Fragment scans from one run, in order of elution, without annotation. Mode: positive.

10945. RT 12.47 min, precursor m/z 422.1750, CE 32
strong (>30%): 377.2611 376.2615 320.1444
medium (5-30%): 390.1560 263.0752 113.0904

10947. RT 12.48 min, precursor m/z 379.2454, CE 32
strong (>30%): 379.2455
medium (5-30%): 361.2346

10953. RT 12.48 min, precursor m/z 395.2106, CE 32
strong (>30%): 395.2108 351.1848 333.1735
medium (5-30%): 377.1972 359.1884 341.1798 315.1649

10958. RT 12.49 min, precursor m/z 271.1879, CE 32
strong (>30%): 271.1884
weak (<5%): 257.1085 257.0387 240.2325 227.0235 224.9549 211.9381 173.0950 157.1024 95.0850 84.9595

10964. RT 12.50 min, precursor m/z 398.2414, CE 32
strong (>30%): 398.2418

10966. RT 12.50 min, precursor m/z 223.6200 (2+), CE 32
strong (>30%): 227.0233 226.0435 216.6116 207.6066 207.0327
medium (5-30%): 228.0219 223.6215 217.1140 213.0100 209.0145 208.1082 208.0329 195.9119 173.0487 159.9821 149.9605 145.9667 84.9596

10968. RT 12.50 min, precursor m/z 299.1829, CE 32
strong (>30%): 299.1834
weak (<5%): 285.0266 281.1886 215.1429 201.1263 171.1171 159.0813 81.0702

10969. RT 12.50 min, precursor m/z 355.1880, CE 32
strong (>30%): 355.1879
weak (<5%): 337.1754

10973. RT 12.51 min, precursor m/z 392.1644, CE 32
strong (>30%): 320.1421 149.0231
medium (5-30%): 366.1477 349.1434 348.1404 264.0809 263.0722 165.0054 150.0279 72.9370 55.9346
weak (<5%): 144.9572 73.0747 71.0856

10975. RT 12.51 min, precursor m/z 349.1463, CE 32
strong (>30%): 272.9818 139.0156
medium (5-30%): 335.2080 331.1348 317.2007 313.0182 283.1161 273.0419 215.0242 196.9740 72.9372 67.0544
weak (<5%): 59.9353

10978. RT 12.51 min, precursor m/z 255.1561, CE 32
strong (>30%): 255.1594 213.0099 199.0968 84.9597
medium (5-30%): 241.0439 241.0032 240.9387 227.0248 226.9872 222.9933 208.9778 196.9206 195.0003 181.0865 139.0731 125.0241 98.9846 57.0704

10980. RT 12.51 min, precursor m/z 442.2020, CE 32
strong (>30%): 410.1792 396.2155 366.1556 348.1479 334.1789 320.1442
medium (5-30%): 302.7896

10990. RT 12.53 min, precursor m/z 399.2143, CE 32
strong (>30%): 381.1979
medium (5-30%): 315.1844 275.4718 129.6498 117.5469

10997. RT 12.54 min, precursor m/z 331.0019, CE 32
strong (>30%): 98.9842
medium (5-30%): 313.1799 295.2289 176.9899 174.9922
weak (<5%): 207.1051

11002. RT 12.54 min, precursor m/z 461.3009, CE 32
strong (>30%): 461.3045
medium (5-30%): 443.2798 363.2253 345.2181 130.0008 90.0290 71.0859 58.0262

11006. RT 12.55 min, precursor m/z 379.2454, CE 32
strong (>30%): 379.2465
medium (5-30%): 361.2380 155.0109 100.9267

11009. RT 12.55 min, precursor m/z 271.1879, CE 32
strong (>30%): 271.1882
weak (<5%): 257.9077 257.1041 257.0316 256.9084 234.8443 224.9551 224.8955 211.9355 201.1260 173.1323 159.1167 131.0866 84.9591

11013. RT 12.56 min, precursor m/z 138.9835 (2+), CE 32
strong (>30%): 242.3263 233.9605 231.9193 111.5851 51.9350

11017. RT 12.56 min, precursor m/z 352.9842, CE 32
strong (>30%): 353.2297
weak (<5%): 353.4324 352.9818

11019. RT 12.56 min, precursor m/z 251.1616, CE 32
strong (>30%): 98.9842
medium (5-30%): 236.9926 218.9795 206.9801 188.9714 174.9931 173.0119 161.0121 84.9598
weak (<5%): 219.0592 219.0189 143.0010

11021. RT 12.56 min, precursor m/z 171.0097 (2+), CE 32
strong (>30%): 157.0180 110.9569 108.9413
medium (5-30%): 158.0177 156.9665 155.0034 139.0063 138.9512 128.9860 114.9707 106.9571 96.9410 95.9332 92.9464 89.0709 78.9306 74.9310 72.0444

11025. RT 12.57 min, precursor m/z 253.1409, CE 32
strong (>30%): 98.9842
medium (5-30%): 238.9445 221.1524 221.0106 206.9261 176.9906 175.0029 163.0048 95.0853 84.9597
weak (<5%): 224.9322 210.9527

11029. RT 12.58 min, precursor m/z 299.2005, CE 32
strong (>30%): 299.1984
medium (5-30%): 281.1903 271.2078 201.1274 183.1164 171.1170 159.1171 157.1019 143.0853 131.0854 129.0701 105.0699 81.0699
weak (<5%): 187.1117 185.1307 145.1012 117.0703 93.0702

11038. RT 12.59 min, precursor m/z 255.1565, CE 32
strong (>30%): 255.1548 237.1116 222.9946 213.0115 209.1174 84.9599
medium (5-30%): 241.0429 241.0022 240.9389 227.0242 226.9870 223.1674 208.9775 196.9205 195.0007 164.9890 139.0736 98.9846

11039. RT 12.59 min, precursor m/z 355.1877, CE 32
strong (>30%): 337.1791 285.1524

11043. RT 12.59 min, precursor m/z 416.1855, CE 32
strong (>30%): 402.1745 384.1652 262.0504 245.0476 244.0407
medium (5-30%): 366.1576 289.2067 156.8617 115.9551 87.9378 80.9470 72.9373 71.9297 57.9827 55.9348

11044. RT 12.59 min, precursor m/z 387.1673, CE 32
strong (>30%): 355.1879
medium (5-30%): 385.1501 369.1929 297.2440 285.1491 174.9900 173.0106
weak (<5%): 277.0586 170.9944 80.9475

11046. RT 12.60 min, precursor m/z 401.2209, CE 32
strong (>30%): 369.1950
medium (5-30%): 387.2043 383.2219 351.1888 241.0774 239.0956
weak (<5%): 259.0860

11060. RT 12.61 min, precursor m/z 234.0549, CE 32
strong (>30%): 202.0474 174.0524 145.0499 90.9475 84.9598 72.9367
medium (5-30%): 228.1825 220.0248 201.0441 173.0496 158.9759 156.0426 144.9570 142.9794 128.9644 102.9478 100.0844 55.9345

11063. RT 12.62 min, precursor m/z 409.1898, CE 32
strong (>30%): 409.1905 321.1725 303.1631 215.0588 197.0493
medium (5-30%): 347.1855

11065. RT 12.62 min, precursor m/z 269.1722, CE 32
strong (>30%): 255.9710 240.9121 237.1460 237.0776 222.8995 210.9366 193.0558 175.0458 173.0498 84.9601 80.9483
medium (5-30%): 228.9491 210.8974 153.0905 139.0744 99.1043

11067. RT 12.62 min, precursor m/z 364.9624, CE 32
strong (>30%): 351.1472 336.9321 321.1372 295.0855
medium (5-30%): 339.1461 313.0941 307.1620 303.1245 293.1026 277.0768 275.0960 265.0723 257.0854 247.0632 239.0220 221.0116 218.8686 202.8755

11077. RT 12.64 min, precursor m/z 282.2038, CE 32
strong (>30%): 282.2072 250.1777
medium (5-30%): 253.8819

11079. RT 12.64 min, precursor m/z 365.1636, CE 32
strong (>30%): 351.1481 321.1380 295.0847
medium (5-30%): 339.1483 336.9325 313.0953 303.1309 293.1089 277.0769 275.0974 265.0728 257.0869 257.0324 247.0647 239.0240 221.0124 218.8698 202.8728

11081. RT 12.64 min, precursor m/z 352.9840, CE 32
strong (>30%): 353.2299
weak (<5%): 353.4327 352.9839

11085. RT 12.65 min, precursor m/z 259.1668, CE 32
strong (>30%): 259.1669 245.0489 231.9692 230.9565 218.8696 213.9603 212.9455 203.9380 185.9274 168.9236 84.9598
medium (5-30%): 227.9780 219.8766 215.0396 212.8710 194.9356 186.9371 139.0729

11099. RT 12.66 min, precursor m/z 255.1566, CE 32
strong (>30%): 255.1572 222.9932 213.0101 84.9598
medium (5-30%): 241.0475 241.0039 240.9377 226.9900 208.9783 196.9199 195.0010 190.9692 180.9222 164.9902 146.9783 139.0738 98.9846 80.9480

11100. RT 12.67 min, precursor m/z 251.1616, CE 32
strong (>30%): 98.9843
medium (5-30%): 236.9932 219.0190 218.9787 206.9800 191.0224 188.9700 174.9927 173.0106 161.0112 99.0807 80.9484
weak (<5%): 219.0592 191.0608 160.9340 143.0011 139.0757 84.9600

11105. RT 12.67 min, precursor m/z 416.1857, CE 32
strong (>30%): 402.1725 384.1684 370.1968 313.0743 302.0824 289.2052 284.0698 266.0613 262.0509 246.1491 244.2057 244.0403 233.1423 232.1345 55.9345
medium (5-30%): 370.2863 189.1530 72.9371

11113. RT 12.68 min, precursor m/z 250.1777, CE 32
strong (>30%): 98.9848
medium (5-30%): 221.9074 206.9805 203.9856 203.8970 173.0116 161.0100 84.9601 80.9479

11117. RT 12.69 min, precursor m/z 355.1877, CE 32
strong (>30%): 341.2367 337.1832 190.9420 188.0566 96.0600

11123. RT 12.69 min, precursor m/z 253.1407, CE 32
strong (>30%): 253.1387 98.9843 84.9600
medium (5-30%): 238.9453 238.8707 221.1526 206.9290 197.1175 175.0048 165.0877 163.0049 123.0418 111.0415
weak (<5%): 151.0012

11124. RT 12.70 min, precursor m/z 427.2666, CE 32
strong (>30%): 427.2703
weak (<5%): 369.2010 237.5284 114.5901 93.1338 80.9492

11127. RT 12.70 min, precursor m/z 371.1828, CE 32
strong (>30%): 322.9547 310.9386 218.8676 202.8703 80.9473

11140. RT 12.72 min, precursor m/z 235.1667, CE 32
strong (>30%): 220.9098 207.0559 206.9282 202.9861 189.0460 188.9686 188.9188 179.1060 163.0288 158.9066 145.0186 140.8969 121.1002 106.9650 102.9723 100.9922 84.9599 57.0708

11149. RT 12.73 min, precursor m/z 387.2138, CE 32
strong (>30%): 355.1866
medium (5-30%): 285.1437 80.9477
weak (<5%): 371.8633

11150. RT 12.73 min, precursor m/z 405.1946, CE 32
strong (>30%): 391.1793 373.1686
medium (5-30%): 405.2002 391.2968 80.9478
weak (<5%): 265.1176

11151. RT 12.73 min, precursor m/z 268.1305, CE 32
strong (>30%): 268.1268 246.2117 222.9009 208.9430 204.8925 136.0619 100.9339 84.9588

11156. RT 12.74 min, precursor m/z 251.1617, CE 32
strong (>30%): 251.1656 98.9844
medium (5-30%): 236.9913 224.0956 219.0174 206.9797 188.9699 174.9925 173.0102 161.0106 143.0002 99.0802 84.9596
weak (<5%): 218.9776 191.0217 158.9950 81.9959 80.9477

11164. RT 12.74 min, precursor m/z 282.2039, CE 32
strong (>30%): 250.1776
weak (<5%): 253.8820 250.2370 250.1176

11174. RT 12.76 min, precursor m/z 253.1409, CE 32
strong (>30%): 253.1378 98.9843
medium (5-30%): 238.9437 197.1174 175.0051 165.0888 163.0062 111.0424 84.9598
weak (<5%): 206.9213 193.1214 99.0791 82.9443 57.0701

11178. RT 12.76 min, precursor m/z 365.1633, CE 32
strong (>30%): 351.1476 333.1368
medium (5-30%): 336.9305 315.1276
weak (<5%): 218.8694

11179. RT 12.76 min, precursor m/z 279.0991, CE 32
strong (>30%): 279.0963 149.0237 84.9596
medium (5-30%): 265.9404 265.0240 251.0803 250.9367 250.8502 247.0136 235.0131 233.0685 232.9251 217.0002 214.9170 208.8839 204.9996 161.8942 80.9477

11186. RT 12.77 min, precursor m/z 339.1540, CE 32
strong (>30%): 339.1508
medium (5-30%): 310.9278 220.8781
weak (<5%): 322.9500 311.0465 304.9359 218.8652 214.1696 202.8706 149.1979 62.9815 62.9596

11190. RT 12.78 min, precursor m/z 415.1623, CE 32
strong (>30%): 397.1569 387.1339 369.1194 194.2423

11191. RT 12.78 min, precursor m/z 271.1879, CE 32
strong (>30%): 271.1895
medium (5-30%): 257.9055 257.0319 242.9075 224.9575 224.9019 219.0454 218.8897 211.9354 99.8937 84.9597 81.0699
weak (<5%): 195.8263 73.0680

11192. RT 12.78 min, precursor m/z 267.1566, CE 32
strong (>30%): 267.1547
medium (5-30%): 155.0314
weak (<5%): 238.8760 235.1712 220.9519 196.9060 189.1306 106.9633 84.9597

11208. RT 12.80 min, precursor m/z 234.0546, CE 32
strong (>30%): 220.0279 202.0480 174.0517 145.0502
medium (5-30%): 219.9757 201.0418 188.0223 173.0480 158.9735 156.0407 142.9789 132.9568 102.9472 99.0438 90.9474 84.9594 72.9370 55.9345

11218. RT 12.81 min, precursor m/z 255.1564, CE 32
strong (>30%): 222.9946 213.0105 208.9792 84.9597
medium (5-30%): 241.0044 240.9378 231.0238 226.9821 225.0424 203.9405 196.9201 195.0009 190.9684 185.0970 183.0005 164.9887 139.0731 80.9483

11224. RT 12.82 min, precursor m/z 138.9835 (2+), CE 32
strong (>30%): 175.2290 100.4954

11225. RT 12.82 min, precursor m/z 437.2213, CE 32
strong (>30%): 423.2057 405.1949 387.1837
medium (5-30%): 391.1797 373.1682 355.1576 321.1747 303.1624
weak (<5%): 301.1475

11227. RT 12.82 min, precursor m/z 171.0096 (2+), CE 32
strong (>30%): 157.0180 110.9568 108.9412
medium (5-30%): 158.0168 156.9646 155.0015 138.9519 128.9863 124.9701 124.9364 114.9701 106.9571 95.9335 92.9458 89.0709 78.9309 74.9309 72.0444

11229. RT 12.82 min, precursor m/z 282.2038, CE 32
strong (>30%): 282.2000 250.1779
medium (5-30%): 264.1830 253.8802 84.9597
weak (<5%): 212.1143

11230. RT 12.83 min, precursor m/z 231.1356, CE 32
strong (>30%): 231.1339 217.0327 84.9599
medium (5-30%): 203.0182 202.9622 201.0246 199.0249 192.9081 187.0120 185.0064 184.9510 105.0341

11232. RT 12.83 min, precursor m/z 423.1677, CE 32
strong (>30%): 409.1557 405.1789 391.1356 337.1322 291.0538 185.0114
medium (5-30%): 373.1625 355.1517 319.1201 263.0542 247.0646 203.0219 193.0153 148.8374

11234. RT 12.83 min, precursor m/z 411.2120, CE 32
strong (>30%): 411.2066 379.1860
medium (5-30%): 397.2012 361.1735 339.1967 279.0948
weak (<5%): 227.2067 213.0247

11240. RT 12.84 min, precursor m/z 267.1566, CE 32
strong (>30%): 267.1545 84.9598
medium (5-30%): 235.1696 222.8860 206.9262 106.9644 99.1363 95.0856 81.0703 80.9478

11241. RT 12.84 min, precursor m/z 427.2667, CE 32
strong (>30%): 427.2670
weak (<5%): 395.1395 391.1414 185.1062 108.0749

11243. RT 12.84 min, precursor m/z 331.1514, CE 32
strong (>30%): 275.0881 98.9842
medium (5-30%): 331.1471 313.1899 299.2012 281.1931 245.1896 211.1131 201.1289 187.1115 176.9907 173.0979 169.1028 159.0809 157.1005 131.0863
weak (<5%): 147.0819 129.0698

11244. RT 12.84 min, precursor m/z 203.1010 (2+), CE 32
strong (>30%): 203.1049 196.0933 189.0171 187.0878 185.0961 156.9621 110.9566 84.9596
medium (5-30%): 196.5945 187.5900 178.0839 171.0635 161.0958 157.1010 138.9507 133.0653 126.9539 108.9410

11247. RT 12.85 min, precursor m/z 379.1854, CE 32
strong (>30%): 379.1829
weak (<5%): 365.1150 361.2411 350.4002 343.2251 279.0949 172.0469 155.0102 116.9915 98.9838 56.0299

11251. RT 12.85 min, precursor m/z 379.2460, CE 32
strong (>30%): 361.2429 343.2249 279.0957 172.0467 155.0101 121.1010 116.9916 98.9831
medium (5-30%): 280.0948 81.0693 61.9741

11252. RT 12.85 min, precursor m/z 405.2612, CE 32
strong (>30%): 391.1790 373.1686 291.0906
medium (5-30%): 405.2641 355.1567 273.0803 265.1205
weak (<5%): 183.0330 165.0221

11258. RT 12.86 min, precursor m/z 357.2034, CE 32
strong (>30%): 357.2035

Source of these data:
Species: Homo sapiens
Acquired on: Thermo Q Exactive HF-X Orbitrap
Study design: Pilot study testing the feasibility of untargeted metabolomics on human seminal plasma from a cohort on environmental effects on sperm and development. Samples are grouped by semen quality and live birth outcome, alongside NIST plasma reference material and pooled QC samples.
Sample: clinical group: normal semen quality; birth outcome: Not-live birth; material: seminal plasma; seminal quality: NSQ; chromatography: Reversed phase; Acquity UPLC HSS T3 C18 (100 x 2.1mm, 1.8um)
Study: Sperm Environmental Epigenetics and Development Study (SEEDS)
